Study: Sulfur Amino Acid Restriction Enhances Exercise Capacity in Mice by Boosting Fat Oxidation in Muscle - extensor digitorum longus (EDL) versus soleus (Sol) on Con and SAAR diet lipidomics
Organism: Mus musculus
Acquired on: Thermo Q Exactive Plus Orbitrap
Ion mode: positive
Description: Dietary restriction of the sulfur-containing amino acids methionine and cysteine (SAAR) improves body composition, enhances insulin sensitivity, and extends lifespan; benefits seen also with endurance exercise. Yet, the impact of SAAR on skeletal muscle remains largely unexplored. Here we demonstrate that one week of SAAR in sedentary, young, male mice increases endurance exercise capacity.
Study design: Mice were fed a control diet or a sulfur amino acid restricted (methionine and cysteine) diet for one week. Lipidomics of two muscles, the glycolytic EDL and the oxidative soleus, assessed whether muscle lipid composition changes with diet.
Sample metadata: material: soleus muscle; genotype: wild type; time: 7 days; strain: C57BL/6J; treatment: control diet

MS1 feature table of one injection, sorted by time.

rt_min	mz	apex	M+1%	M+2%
18.17	849.754	6.7e5	54	-
18.17	936.857	5.3e5	66	-
18.17	968.827	5.0e5	74	-
18.17	591.607	3.9e5	-	-
18.17	283.262	2.5e5	-	-
18.19	766.691	2.1e6	51	-
18.19	958.805	1.9e6	65	-
18.19	895.737	1.3e6	65	-
18.19	577.518	1.2e6	47	-
18.19	715.583	9.5e5	44	-
18.19	437.362	8.7e5	28	-
18.19	739.664	7.7e5	-	-
18.19	948.857	6.7e5	63	-
18.19	888.707	6.3e5	65	-
18.19	784.644	6.0e5	63	-
18.19	608.633	4.9e5	45	-
18.19	751.654	4.9e5	-	-
18.19	782.685	4.8e5	-	-
18.19	974.872	4.7e5	61	-
18.19	996.858	4.5e5	54	-
18.19	854.743	4.2e5	-	-
18.19	816.754	2.9e5	82	-
18.19	819.530	2.6e5	-	-
18.19	592.610	2.5e5	-	-
18.21	982.842	8.4e5	78	-
18.21	678.711	5.2e5	51	-
18.21	875.770	4.7e5	-	-
18.21	752.675	3.6e5	-	-
18.21	917.720	2.9e5	-	-
18.24	288.289	6.6e5	-	-
18.24	647.985	6.2e5	45	-
18.24	940.796	5.1e5	80	-
18.24	806.686	4.9e5	48	-
18.24	962.873	4.2e5	56	-
18.24	418.222	4.2e5	-	-
18.24	691.014	3.2e5	-	-
18.24	745.505	3.0e5	-	-
18.24	793.610	3.0e5	-	-
18.24	830.770	2.6e5	-	-
18.24	790.702	2.6e5	-	-
18.26	800.667	1.7e6	67	19
18.26	418.258	1.4e6	-	-
18.26	681.418	9.4e5	43	28
18.26	528.477	9.2e5	30	-
18.26	466.258	7.9e5	-	-
18.26	511.450	7.8e5	-	-
18.26	522.560	7.5e5	-	-
18.26	913.745	6.9e5	59	-
18.26	921.751	4.5e5	-	-
18.26	669.438	4.4e5	-	-
18.26	800.758	3.2e5	-	-
18.26	982.806	3.2e5	-	-
18.26	740.707	2.7e5	-	-
18.26	680.690	2.6e5	-	-
18.28	801.726	1.9e6	-	-
18.28	539.482	1.0e6	37	-
18.28	932.826	1.0e6	66	-
18.28	741.599	9.7e5	43	-
18.28	819.723	7.8e5	-	-
18.28	646.930	6.9e5	-	-
18.28	845.721	5.9e5	83	-
18.28	605.623	5.9e5	45	-
18.28	946.806	5.8e5	-	-
18.28	622.649	5.7e5	51	-
18.28	765.679	5.4e5	-	-
18.28	810.659	5.2e5	53	-
18.28	603.534	4.4e5	-	-
18.28	762.557	3.7e5	-	-
18.28	399.177	3.3e5	-	-
18.28	556.507	3.1e5	-	-
18.28	777.670	3.1e5	-	-
18.28	546.284	3.0e5	-	-
18.28	808.701	2.8e5	-	-
18.28	816.718	2.5e5	-	-
18.31	746.676	2.2e6	53	-
18.31	627.462	2.1e6	50	10
18.31	820.738	2.0e6	59	16
18.31	478.388	2.0e6	-	-
18.31	774.659	1.4e6	53	20
18.31	692.727	5.8e5	51	-
18.31	857.759	4.5e5	57	-
18.31	760.525	3.1e5	-	-
18.31	758.568	2.7e5	-	-
18.31	939.782	2.6e5	-	-
18.31	744.680	2.5e5	-	-
18.33	939.760	7.2e5	57	-
18.33	837.521	6.5e5	48	-
18.33	731.684	4.2e5	-	-
18.33	891.568	3.8e5	55	-
18.33	832.701	3.6e5	67	-
18.33	882.768	3.1e5	-	-
18.33	419.242	2.9e5	-	-
18.35	525.466	1.7e6	36	-
18.35	871.737	1.6e6	62	17
18.35	818.719	1.4e6	-	-
18.35	698.628	5.0e5	44	-
18.35	464.373	4.3e5	-	-
18.35	542.492	4.1e5	-	-
18.35	814.444	3.9e5	-	-
18.35	880.793	3.6e5	-	-
18.35	265.252	3.3e5	-	-
18.35	900.764	3.3e5	-	-
18.38	944.827	9.2e5	59	-
18.38	946.842	8.4e5	72	-
18.38	844.737	8.2e5	-	-
18.38	828.698	7.1e5	50	-
18.38	727.578	5.2e5	52	-
18.38	812.487	3.5e5	-	-
18.38	633.531	2.8e5	-	-
18.38	791.693	2.6e5	-	-
18.40	832.738	2.1e6	59	17
18.40	958.842	1.4e6	73	-
18.40	641.302	8.2e5	-	-
18.40	359.204	6.7e5	-	-
18.40	556.529	6.7e5	37	-
18.40	767.615	5.5e5	52	-
18.40	836.675	5.1e5	66	-
18.40	936.765	5.0e5	71	-
18.40	437.272	3.2e5	-	-
18.42	724.644	2.2e6	50	12
18.42	972.858	9.6e5	63	-
18.42	801.679	3.9e5	-	-
18.42	902.779	3.6e5	63	-
18.42	922.806	2.7e5	-	-
18.44	812.675	2.2e6	57	-
18.44	766.775	5.4e5	-	-
18.44	906.810	5.3e5	69	-
18.44	300.231	5.3e5	-	-
18.44	314.247	3.9e5	-	-
18.44	827.693	3.6e5	-	-
18.44	929.791	2.8e5	-	-
18.44	269.226	2.6e5	-	-
18.44	321.314	2.5e5	-	-
18.44	255.210	2.5e5	-	-
18.47	960.821	2.2e6	62	-
18.47	901.682	6.3e5	79	-
18.47	988.787	5.8e5	68	-
18.47	845.741	5.3e5	-	-
18.47	858.718	2.7e5	-	-
18.49	394.221	1.8e6	22	-
18.49	376.211	1.7e6	24	-
18.49	436.269	1.1e6	-	-
18.49	816.704	5.9e5	54	-
18.49	793.630	5.8e5	-	-
18.49	869.799	5.7e5	40	-
18.49	862.692	4.4e5	71	-
18.49	832.882	4.4e5	61	-
18.49	892.723	4.3e5	-	-
18.49	419.261	4.0e5	-	-
18.49	451.487	3.9e5	-	-
18.49	768.707	3.2e5	-	-
18.49	962.780	3.1e5	57	-
18.49	613.271	2.9e5	-	-
18.49	468.513	2.7e5	-	-
18.49	642.306	2.5e5	-	-
18.51	858.753	1.8e6	56	-
18.51	478.316	1.3e6	-	-
18.51	782.722	1.2e6	65	-
18.51	934.841	7.9e5	70	-
18.51	870.753	7.8e5	50	-
18.51	984.857	5.7e5	75	-
18.51	796.739	5.4e5	50	-
18.51	998.873	2.5e5	-	-
18.54	818.733	4.9e5	-	-
18.54	654.602	4.0e5	-	-
18.56	540.534	6.0e5	49	-
18.56	607.493	5.0e5	-	-
18.56	465.502	4.5e5	-	-
18.56	767.694	4.4e5	-	-
18.56	853.707	3.9e5	-	-
18.56	743.616	3.6e5	-	-
18.56	808.703	3.5e5	-	-
18.56	439.377	3.3e5	-	-
18.58	808.739	2.4e6	57	18
18.58	572.539	1.7e6	45	-
18.58	960.856	6.1e5	68	-
18.58	598.576	5.3e5	-	-
18.58	918.739	5.0e5	-	-
18.58	581.549	4.2e5	-	-
18.61	920.825	1.3e6	61	26
18.61	813.390	8.7e5	57	-
18.61	331.189	7.7e5	-	-
18.61	263.127	7.5e5	-	-
18.61	968.910	7.2e5	56	-
18.61	833.584	6.7e5	-	-
18.61	251.127	4.8e5	-	-
18.61	919.738	4.7e5	-	-
18.61	575.409	4.4e5	-	-
18.61	905.713	4.3e5	68	-
18.61	952.885	4.2e5	-	-
18.61	940.738	4.2e5	-	-
18.61	319.189	3.8e5	-	-
18.61	341.319	3.7e5	-	-
18.61	617.455	3.7e5	-	-
18.63	891.696	2.5e6	62	15
18.63	645.486	2.1e6	42	-
18.63	467.315	2.1e6	28	-
18.63	713.549	2.0e6	57	17
18.63	535.377	2.0e6	34	-
18.63	603.440	1.7e6	50	-
